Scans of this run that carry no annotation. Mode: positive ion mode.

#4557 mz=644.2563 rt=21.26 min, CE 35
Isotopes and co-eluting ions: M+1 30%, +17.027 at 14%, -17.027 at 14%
LOW, up to 5% | 616.550, 572.997, 561.060, 558.404, 482.389, 463.149, 431.409, 412.934, 396.424, 391.087, 379.051, 311.199, 255.217, 227.088
MID, 5 to 20% | 626.319, 625.339, 608.239, 591.120, 590.465, 426.684, 394.991, 360.761, 343.222, 291.073, 287.023, 207.106
HIGH, over 20% | 331.108, 313.239

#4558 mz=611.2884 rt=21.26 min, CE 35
LOW, up to 5% | 438.248, 435.324, 405.274, 370.146, 367.148, 354.300, 349.286, 337.269, 334.153, 237.277
MID, 5 to 20% | 593.234, 579.286, 437.244, 436.224, 369.173, 368.226, 366.308, 365.268, 236.164, 196.173, 195.066
HIGH, over 20% | 578.239, 450.325, 449.268, 448.246, 399.240, 398.227, 397.256

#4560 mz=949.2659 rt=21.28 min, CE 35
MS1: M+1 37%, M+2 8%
MID, 5 to 20% | 856.862, 853.453, 786.137, 769.210, 755.440, 710.247, 533.431, 507.192, 463.229, 409.251, 398.077
HIGH, over 20% | 931.563, 930.444, 928.574, 921.700, 913.217, 912.416, 908.896, 905.613, 904.405, 868.489, 834.681, 787.384, 784.282, 773.388, 562.322, 561.462, 539.028

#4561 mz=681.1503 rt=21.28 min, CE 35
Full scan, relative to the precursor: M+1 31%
LOW, up to 5% | 651.079, 650.447, 606.455, 591.103, 498.939, 474.736, 442.911, 432.988, 415.107, 398.918, 392.822
MID, 5 to 20% | 636.515, 620.937, 594.529, 546.167, 516.756, 457.134, 444.468, 422.997, 385.147, 363.068, 296.998, 277.139
HIGH, over 20% | 637.123, 595.144, 546.781, 486.983, 445.122

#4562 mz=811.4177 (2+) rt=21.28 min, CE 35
LOW, up to 5% | 1222.571, 1166.545, 1066.564, 994.555, 728.516, 727.647, 671.303, 555.315, 456.191, 439.231, 308.194
MID, 5 to 20% | 1221.559, 1165.551, 1164.523, 1065.498, 801.868, 794.052, 793.130, 788.595, 787.818, 723.100, 722.363, 681.002, 666.558, 665.804
HIGH, over 20% | 737.478, 736.621, 680.070

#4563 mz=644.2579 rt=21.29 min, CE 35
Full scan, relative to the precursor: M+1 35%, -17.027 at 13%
LOW, up to 5% | 627.100, 616.989, 608.321, 600.308, 560.552, 481.307, 469.168, 409.086, 396.938, 394.999, 378.875, 299.154, 291.080, 285.326, 255.237, 189.219
MID, 5 to 20% | 626.242, 625.271, 591.112, 590.475, 444.305, 427.023, 360.735, 342.969, 287.199, 207.086
HIGH, over 20% | 331.168, 313.109

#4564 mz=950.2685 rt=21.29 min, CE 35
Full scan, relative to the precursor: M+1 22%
MID, 5 to 20% | 928.898, 869.621, 842.529, 834.877, 746.458, 740.041, 661.565, 567.341
HIGH, over 20% | 940.057, 932.439, 931.181, 928.064, 925.308, 914.402, 906.099, 900.606, 895.477, 886.013, 868.714, 852.265, 828.321, 804.450, 788.045, 787.203, 763.329, 534.371, 514.499, 321.257

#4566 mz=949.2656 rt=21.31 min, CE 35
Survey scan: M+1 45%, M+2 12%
MID, 5 to 20% | 898.283, 841.006, 767.303, 686.811, 600.923, 523.309, 473.304, 406.176, 327.112
HIGH, over 20% | 931.284, 930.535, 913.006, 876.776, 865.893, 788.380, 787.376, 786.229, 755.062, 751.129, 737.311, 722.437, 697.058, 683.310, 629.424, 616.155, 594.269, 339.138, 325.139

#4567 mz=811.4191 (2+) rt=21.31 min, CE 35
LOW, up to 5% | 1223.690, 1166.503, 1066.505, 995.511, 994.581, 792.797, 728.500, 727.675, 538.329, 456.211, 308.184
MID, 5 to 20% | 1222.579, 1221.611, 1165.538, 1164.565, 1065.401, 801.836, 793.610, 788.580, 787.889, 723.155, 722.398, 666.610, 665.844
HIGH, over 20% | 737.474, 736.564, 680.559, 679.813

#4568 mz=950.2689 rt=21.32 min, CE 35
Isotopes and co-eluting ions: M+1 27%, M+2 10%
MID, 5 to 20% | 913.196, 772.509, 770.596, 750.668, 674.215, 579.269, 570.122, 509.364, 502.572, 407.196, 323.281
HIGH, over 20% | 932.087, 931.070, 917.363, 916.730, 864.007, 850.317, 829.472, 788.333, 787.445, 753.316, 741.621, 624.100, 606.127, 597.185, 582.959, 448.982, 397.485

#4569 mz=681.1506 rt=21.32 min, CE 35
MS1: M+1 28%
LOW, up to 5% | 663.166, 621.038, 618.973, 606.740, 577.256, 432.869, 414.984, 392.918, 297.130
MID, 5 to 20% | 651.026, 636.440, 601.006, 589.031, 546.044, 516.692, 457.094, 444.422, 440.792, 438.835, 423.055, 385.050, 362.764, 277.060
HIGH, over 20% | 637.097, 594.972, 546.807, 487.053, 445.120

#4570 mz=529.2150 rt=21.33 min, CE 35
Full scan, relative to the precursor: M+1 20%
HIGH, over 20% | 512.178

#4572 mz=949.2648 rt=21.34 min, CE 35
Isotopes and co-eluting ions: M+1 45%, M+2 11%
MID, 5 to 20% | 930.264, 917.336, 912.197, 905.886, 899.187, 881.485, 812.643, 808.394, 790.545, 787.103, 775.510, 619.165, 610.971, 456.062, 449.147
HIGH, over 20% | 933.437, 931.378, 905.100, 887.492, 875.918, 869.297, 863.313, 786.426, 769.355, 484.991, 476.400, 409.351, 338.904

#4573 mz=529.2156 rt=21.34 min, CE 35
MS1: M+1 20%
HIGH, over 20% | 512.155

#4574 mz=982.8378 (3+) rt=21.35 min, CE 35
LOW, up to 5% | 1226.452, 1162.608, 1053.210, 887.497, 753.461, 596.264
MID, 5 to 20% | 1856.975, 1500.587, 1344.459, 1161.970, 1101.316, 1097.517, 1092.629, 925.452, 923.570, 919.561, 801.940, 723.939, 624.345, 496.251
HIGH, over 20% | 1855.791, 1388.260, 1387.657, 1091.536, 1062.086, 928.570, 824.349, 546.357

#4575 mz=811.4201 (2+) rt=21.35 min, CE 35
LOW, up to 5% | 1222.597, 1166.593, 1067.519, 995.603, 994.536, 794.097, 780.334, 723.620, 671.383, 538.247, 456.288, 308.353
MID, 5 to 20% | 1221.589, 1165.618, 1164.603, 1066.537, 1065.474, 801.762, 793.164, 788.697, 787.841, 737.481, 728.047, 722.667, 681.034, 666.068
HIGH, over 20% | 736.596, 680.104

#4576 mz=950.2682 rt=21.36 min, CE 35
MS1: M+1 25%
MID, 5 to 20% | 916.591, 866.579, 769.276, 768.629, 764.583, 674.230, 648.332, 620.307, 608.519, 524.193, 460.107, 436.968, 339.119
HIGH, over 20% | 932.826, 932.145, 930.511, 918.167, 892.478, 891.466, 890.038, 787.293, 786.109, 785.215, 779.476, 679.211, 638.448, 625.545, 434.310

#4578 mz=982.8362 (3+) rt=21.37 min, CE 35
LOW, up to 5% | 1742.808, 1501.662, 1401.624, 1378.957, 1101.481, 923.604, 851.557, 753.425, 750.832
MID, 5 to 20% | 1856.975, 1344.557, 1226.126, 1162.134, 1097.464, 1092.535, 919.632, 801.917, 723.843, 624.490, 496.383
HIGH, over 20% | 1855.806, 1500.617, 1387.807, 1091.505, 1062.004, 928.509, 824.372, 546.387

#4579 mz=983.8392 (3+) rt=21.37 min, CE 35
LOW, up to 5% | 1226.343, 1161.980
MID, 5 to 20% | 1857.967, 1856.859, 1855.817, 1501.584, 1500.584, 1345.654, 1344.574, 1162.768, 1097.689, 1092.533, 1062.491, 1061.854, 929.656, 919.647, 825.436, 824.392, 802.184, 753.293, 723.783, 624.406, 496.283
HIGH, over 20% | 1388.329, 1387.622, 1091.443, 928.689, 546.458

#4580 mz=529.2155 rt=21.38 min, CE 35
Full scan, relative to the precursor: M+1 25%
HIGH, over 20% | 512.236

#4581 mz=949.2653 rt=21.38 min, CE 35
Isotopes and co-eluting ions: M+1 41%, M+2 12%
MID, 5 to 20% | 794.388, 757.253
HIGH, over 20% | 933.315, 932.182, 931.107, 930.425, 916.496, 905.987, 903.238, 827.263, 818.849, 806.431, 787.421, 770.065, 755.491, 754.602, 740.866, 739.193, 692.382, 664.214, 621.085, 579.163, 552.049, 547.063, 470.136, 435.199, 405.134, 332.373

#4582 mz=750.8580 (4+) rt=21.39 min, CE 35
MID, 5 to 20% | 1228.585, 1227.568, 1145.636, 992.768, 991.984, 951.484, 949.804, 941.374, 922.073, 888.338, 878.357, 800.555, 701.330, 667.964, 664.617, 663.691, 623.469, 615.064, 444.296, 430.143
HIGH, over 20% | 1001.260, 1000.439, 950.713, 887.364, 829.587, 828.769, 614.177, 551.400

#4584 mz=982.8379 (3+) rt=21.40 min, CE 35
LOW, up to 5% | 1501.659, 1446.682, 1345.652, 1226.122, 1153.127, 1101.658, 925.257, 923.518, 779.402, 546.898
MID, 5 to 20% | 1856.922, 1344.540, 1097.524, 1092.567, 919.587, 801.997, 753.441, 723.897, 624.342, 496.213
HIGH, over 20% | 1855.788, 1500.613, 1387.801, 1091.498, 1062.136, 928.500, 824.393, 546.249

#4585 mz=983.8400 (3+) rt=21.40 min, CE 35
MID, 5 to 20% | 1857.979, 1856.806, 1501.662, 1500.665, 1387.427, 1345.596, 1344.540, 1226.299, 1097.742, 1092.515, 925.740, 919.642, 825.478, 802.740, 801.986, 753.436, 724.051, 624.254, 496.272
HIGH, over 20% | 1855.887, 1388.773, 1388.045, 1091.518, 1062.137, 929.088, 928.382, 824.466, 546.410

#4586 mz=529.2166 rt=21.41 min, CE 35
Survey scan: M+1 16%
LOW, up to 5% | 443.144
HIGH, over 20% | 512.194

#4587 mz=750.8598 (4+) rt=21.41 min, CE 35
LOW, up to 5% | 888.281, 542.298
MID, 5 to 20% | 1228.587, 1227.483, 1001.033, 1000.260, 992.728, 991.831, 951.287, 942.165, 941.351, 922.197, 887.309, 878.491, 830.026, 828.283, 800.630, 701.427, 667.666, 614.371, 571.498, 570.695, 444.129
HIGH, over 20% | 1001.669, 950.448, 829.095, 663.827, 551.358

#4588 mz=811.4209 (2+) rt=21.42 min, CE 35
LOW, up to 5% | 1223.626, 1222.660, 1166.571, 1066.573, 995.507, 994.481, 794.489, 792.813, 789.043, 728.232, 723.611, 671.472, 667.018, 538.231, 308.148
MID, 5 to 20% | 1221.572, 1165.546, 1164.493, 1065.491, 801.679, 793.507, 788.109, 737.486, 722.628, 666.117
HIGH, over 20% | 736.586, 680.503, 679.820

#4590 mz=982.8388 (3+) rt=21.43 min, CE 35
LOW, up to 5% | 1742.831, 1101.510, 923.561, 753.472, 603.023
MID, 5 to 20% | 1857.001, 1501.691, 1500.589, 1388.709, 1345.630, 1344.531, 1097.661, 1092.536, 1062.556, 1061.915, 929.604, 925.554, 919.671, 802.076, 724.059, 624.403, 496.324
HIGH, over 20% | 1855.921, 1387.861, 1091.535, 928.652, 824.444, 546.486

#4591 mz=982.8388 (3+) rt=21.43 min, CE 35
LOW, up to 5% | 1600.815, 1378.957, 495.820
MID, 5 to 20% | 1855.398, 1446.504, 1162.117, 1101.485, 1097.534, 1053.228, 1000.197, 964.553, 925.387, 923.362, 919.409, 823.960, 802.106, 753.262, 624.491, 546.344
HIGH, over 20% | 1856.042, 1500.618, 1387.723, 1344.453, 1091.597, 1061.929, 928.454, 824.598, 723.827

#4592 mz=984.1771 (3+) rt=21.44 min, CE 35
MID, 5 to 20% | 1855.887, 1501.672, 1500.674, 1346.695, 1345.576, 1344.560, 1162.266, 1093.749, 1061.970, 925.975, 920.570, 919.632, 825.470, 802.291, 724.097, 546.980, 546.304, 496.278
HIGH, over 20% | 1857.849, 1856.853, 1388.843, 1388.071, 1092.564, 1091.536, 1062.708, 929.613, 928.806, 824.438

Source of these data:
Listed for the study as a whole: Allium tuberosum, Allium fistulosum x Allium tuberosum, Allium fistulosum, blank sample
Acquired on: LTQ-FT (Thermo Fisher Scientific)
This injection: organism: Allium tuberosum; cultivar: Kinumidori; tissue: leaf
Data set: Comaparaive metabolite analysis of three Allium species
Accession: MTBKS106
